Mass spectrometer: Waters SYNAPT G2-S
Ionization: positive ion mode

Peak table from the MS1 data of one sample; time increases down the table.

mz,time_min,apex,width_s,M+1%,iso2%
226.392,13.69,2.5e2,34,-,-
128.950,13.69,2.2e2,23,-,-
176.934,13.69,1.8e2,59,-,-
201.886,13.74,1.2e3,36,-,-
101.940,13.74,1.2e3,59,-,-
135.992,13.74,1.1e3,36,-,-
411.754,13.74,1.0e3,34,28,-
392.812,13.74,9.8e2,23,-,-
234.861,13.74,9.3e2,23,-,-
258.886,13.74,9.0e2,36,27,40
213.922,13.74,8.6e2,63,-,-
217.859,13.74,7.2e2,36,-,-
188.937,13.74,6.5e2,34,-,-
290.858,13.74,6.2e2,44,32,-
138.962,13.74,5.8e2,31,-,-
133.911,13.74,5.5e2,62,-,-
367.825,13.74,5.4e2,16,29,-
124.976,13.74,5.1e2,20,-,-
246.861,13.74,3.9e2,31,-,-
183.958,13.74,3.7e2,20,-,-
110.960,13.74,3.4e2,12,-,-
323.834,13.74,2.3e2,42,-,-
303.882,13.82,1.1e3,36,-,-
222.958,13.82,7.0e2,55,-,-
453.783,13.82,4.4e2,23,-,-
177.966,13.82,4.0e2,31,-,-
173.930,13.82,3.3e2,63,-,-
234.943,13.82,2.8e2,16,-,-
242.889,13.82,2.7e2,23,-,-
135.945,13.82,2.0e2,20,-,-
220.923,13.82,1.9e2,32,-,-
275.887,13.88,9.6e2,39,30,-
322.888,13.88,5.5e2,28,-,-
220.111,13.88,4.2e2,55,-,-
295.835,13.88,4.2e2,23,-,-
168.925,13.88,3.2e2,36,-,-
325.870,13.88,3.1e2,24,-,-
232.866,13.88,3.0e2,28,-,-
246.891,13.88,2.8e2,20,-,-
157.897,13.88,2.3e2,36,-,-
206.948,13.88,2.1e2,16,-,-
261.905,13.88,2.1e2,36,-,-
233.878,13.88,2.0e2,31,-,-
174.877,13.88,1.8e2,31,-,-
252.828,13.88,1.5e2,23,-,-
276.883,13.96,8.7e2,47,-,-
234.938,13.96,3.4e2,21,-,-
194.936,13.96,3.0e2,28,-,-
217.893,13.96,1.6e2,40,-,-
201.955,14.01,6.4e2,59,-,-
197.909,14.01,6.4e2,44,-,-
193.929,14.01,4.2e2,39,-,-
210.937,14.01,3.2e2,36,-,-
131.962,14.01,3.1e2,60,-,-
207.931,14.01,2.7e2,28,-,-
304.883,14.01,1.6e2,20,-,-
177.901,14.09,4.3e2,67,-,-
392.816,14.09,3.8e2,28,-,-
185.926,14.09,3.3e2,39,-,-
211.928,14.09,3.2e2,36,-,-
210.929,14.09,2.8e2,24,-,-
219.927,14.15,5.4e2,51,-,-
130.007,14.15,3.8e2,51,-,-
251.900,14.15,3.4e2,55,-,-
195.087,14.15,2.5e2,23,-,-
263.867,14.15,1.7e2,28,-,-
312.838,14.20,2.1e2,50,-,-
192.936,14.20,2.0e2,44,-,-
197.913,14.28,4.9e2,31,-,-
232.985,14.28,2.6e2,24,-,-
248.957,14.28,2.0e2,24,-,-
322.883,14.28,1.8e2,28,-,-
178.908,14.28,1.7e2,31,-,-
153.921,14.28,1.7e2,55,-,-
125.071,14.34,1.6e2,47,-,-
141.067,14.42,1.9e2,32,-,-
128.953,14.42,1.2e2,28,-,-
275.879,14.47,2.6e2,36,-,-
453.777,14.47,1.4e2,28,-,-
169.932,14.61,3.7e2,42,-,-
396.795,14.74,2.1e2,47,-,-
